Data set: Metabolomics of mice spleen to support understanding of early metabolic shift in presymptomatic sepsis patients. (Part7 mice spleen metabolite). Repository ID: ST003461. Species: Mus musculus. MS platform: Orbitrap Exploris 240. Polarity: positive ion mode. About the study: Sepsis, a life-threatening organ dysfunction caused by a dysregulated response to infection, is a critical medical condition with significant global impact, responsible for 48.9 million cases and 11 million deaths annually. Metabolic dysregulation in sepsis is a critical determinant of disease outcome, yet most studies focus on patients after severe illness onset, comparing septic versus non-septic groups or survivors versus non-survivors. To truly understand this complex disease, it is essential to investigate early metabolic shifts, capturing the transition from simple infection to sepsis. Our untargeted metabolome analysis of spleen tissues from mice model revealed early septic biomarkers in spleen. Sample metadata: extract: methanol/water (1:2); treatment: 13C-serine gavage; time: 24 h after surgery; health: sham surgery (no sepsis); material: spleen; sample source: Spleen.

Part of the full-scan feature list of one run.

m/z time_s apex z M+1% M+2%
496.628 341 1.7e6 3 80 -
132.102 341 1.6e6 - - -
201.123 341 1.5e6 - - -
173.128 341 1.5e6 - - -
769.023 341 1.4e6 - - -
760.844 341 1.3e6 - - -
84.250 341 1.1e6 - - -
631.700 341 1.1e6 1 16 -
84.228 341 1.0e6 - - -
761.245 341 9.8e5 - - -
762.437 341 9.5e5 - - -
769.224 341 9.2e5 - - -
744.439 341 8.9e5 2 85 -
189.123 341 8.9e5 - - -
632.369 341 8.6e5 - - -
951.052 341 8.3e5 - - -
536.804 341 8.3e5 2 69 -
84.272 341 8.2e5 - - -
382.245 341 7.9e5 - - -
720.743 341 7.4e5 3 102 -
357.213 341 7.3e5 - - -
222.144 341 7.2e5 - - -
952.794 341 7.1e5 2 76 -
950.801 341 7.0e5 2 92 -
769.424 341 5.9e5 - - -
501.315 341 5.8e5 - - -
961.277 341 5.4e5 - - -
343.198 341 5.2e5 - - -
84.205 341 5.2e5 - - -
952.543 341 5.1e5 2 184 -
541.059 341 5.1e5 - - -
763.037 341 5.0e5 - - -
105.284 341 4.9e5 - - -
105.256 341 4.9e5 - - -
319.059 341 4.8e5 - - -
762.236 341 4.7e5 1 66 -
274.176 341 4.5e5 - - -
442.933 341 4.2e5 - - -
769.624 341 4.0e5 - - -
84.294 341 3.9e5 - - -
950.551 341 3.8e5 1 85 -
143.118 341 3.5e5 - - -
598.872 341 3.4e5 2 65 -
961.529 341 3.4e5 - - -
599.123 341 2.9e5 - - -
631.868 342 2.1e6 3 82 -
768.824 342 1.4e6 1 17 -
761.044 342 1.2e6 - - -
762.637 342 1.2e6 - - -
346.137 342 1.1e6 - - -
762.837 342 1.0e6 - - -
296.653 342 8.0e5 - - -
663.897 342 6.1e5 - - -
761.444 342 5.8e5 - - -
331.198 342 4.4e5 - - -
414.234 342 4.0e5 - - -
877.167 342 3.9e5 - - -
540.810 342 3.8e5 2 48 -
689.365 342 2.8e5 - - -
428.287 342 5.1e5 - - -
437.251 342 4.2e5 - - -
468.245 342 4.0e5 - - -
345.250 342 3.7e5 - - -
304.187 342 3.6e5 - - -
305.134 342 3.5e5 - - -
778.450 343 2.0e6 - - -
543.278 343 1.8e6 1 25 -
778.250 343 1.6e6 - - -
778.654 343 1.5e6 - - -
778.050 343 8.7e5 - - -
778.856 343 7.3e5 - - -
478.807 343 5.8e5 - - -
515.283 343 4.0e5 - - -
255.132 343 3.6e5 - - -
853.155 343 3.4e5 3 149 -
171.113 343 3.4e5 - - -
972.311 343 2.9e5 2 155 -
268.127 344 2.3e6 - - -
229.118 344 2.1e6 - - -
784.046 344 1.8e6 - - -
405.271 344 1.5e6 - - -
104.071 344 1.5e6 - - -
783.444 344 1.4e6 1 41 -
784.246 344 1.3e6 - - -
599.677 344 1.1e6 3 120 -
640.368 344 8.5e5 - - -
640.201 344 7.9e5 3 87 -
786.649 344 6.8e5 - - -
406.274 344 6.7e5 - - -
212.092 344 5.8e5 - - -
562.315 344 5.7e5 2 50 -
373.281 344 5.5e5 - - -
770.843 344 5.4e5 - - -
963.302 344 5.4e5 2 110 -
779.221 344 4.8e5 - - -
352.198 344 4.6e5 - - -
972.561 344 4.5e5 2 77 -
965.293 344 4.1e5 2 64 -
771.244 344 4.1e5 - - -
772.637 344 3.8e5 - - -
786.849 344 3.7e5 - - -
200.139 344 3.7e5 - - -
963.053 344 3.7e5 2 182 -
770.643 344 3.4e5 - - -
640.034 344 3.0e5 - - -
85.361 344 2.9e5 - - -
85.339 344 2.9e5 - - -
779.022 344 2.8e5 - - -
305.171 344 2.7e5 - - -
384.772 344 1.6e6 2 53 -
317.161 344 1.2e6 - - -
132.958 344 1.2e6 - - -
308.158 344 9.2e5 - - -
228.134 344 9.1e5 - - -
771.043 344 8.1e5 - - -
652.709 344 8.0e5 3 90 -
346.197 344 4.9e5 - - -
973.272 344 4.9e5 2 71 -
187.108 344 4.8e5 - - -
973.524 344 3.9e5 2 60 -
772.436 344 3.2e5 - - -
256.850 344 3.0e5 - - -
666.718 345 1.6e6 - - -
883.527 345 1.5e6 2 96 -
607.326 345 1.4e6 3 77 -
442.267 345 1.3e6 2 48 -
442.518 345 1.2e6 - - -
788.450 345 1.2e6 - - -
666.551 345 1.2e6 3 103 -
582.299 345 1.0e6 1 26 -
667.052 345 9.1e5 - - -
788.650 345 8.9e5 - - -
596.681 345 8.0e5 3 119 -
804.255 345 7.6e5 - - -
65.484 345 7.1e5 - - -
810.442 345 6.8e5 1 18 -
65.522 345 6.8e5 - - -
810.843 345 6.5e5 - - -
803.854 345 6.3e5 1 30 -
802.462 345 6.1e5 - - -
425.222 345 6.1e5 2 41 -
810.243 345 6.0e5 - - -
233.095 345 5.8e5 - - -
416.287 345 5.4e5 - - -
788.047 345 5.2e5 1 53 -
788.851 345 4.9e5 - - -
606.991 345 4.8e5 - - -
811.044 345 4.3e5 - - -
88.852 345 3.8e5 - - -
804.656 345 3.7e5 - - -
316.187 345 3.7e5 - - -
88.896 345 3.0e5 - - -
540.801 346 1.8e6 2 54 -
162.076 346 1.6e6 - - -
275.124 346 1.1e6 - - -
788.249 346 9.8e5 - - -
804.054 346 9.3e5 - - -
311.124 346 8.4e5 - - -
810.643 346 8.3e5 - - -
802.663 346 6.9e5 - - -
804.456 346 5.7e5 - - -
802.863 346 5.5e5 - - -
666.384 346 5.4e5 - - -
359.229 346 3.7e5 - - -
803.063 346 3.3e5 - - -
283.126 346 1.1e6 - - -
322.229 346 4.6e5 - - -
458.257 346 3.7e5 2 58 -
301.116 346 2.9e5 - - -
282.142 347 2.5e6 1 13 -
373.208 347 1.2e6 1 22 -
292.129 347 6.2e5 - - -
360.213 347 5.1e5 - - -
585.335 347 4.5e5 - - -
556.332 347 3.9e5 3 76 -
613.322 347 3.8e5 - - -
290.171 347 3.7e5 - - -
615.145 347 3.6e5 - - -
393.225 347 3.2e5 - - -
90.055 347 2.9e5 - - -
242.100 348 1.8e6 - - -
259.105 348 1.7e6 - - -
288.192 348 7.5e5 1 18 -
427.219 348 4.5e5 - - -
643.341 348 4.5e5 - - -
269.160 348 4.2e5 - - -
614.943 348 4.2e5 - - -
202.107 348 3.6e5 - - -
352.187 348 3.6e5 - - -
197.128 348 3.6e5 - - -
312.130 348 3.1e5 - - -
482.764 348 2.8e5 - - -
504.281 348 2.8e5 - - -
404.229 348 1.7e6 1 20 -
333.156 348 1.3e6 - - -
384.115 348 9.2e5 - - -
379.197 348 9.2e5 - - -
460.751 348 9.0e5 - - -
810.791 348 4.9e5 - - -
927.044 348 3.9e5 - - -
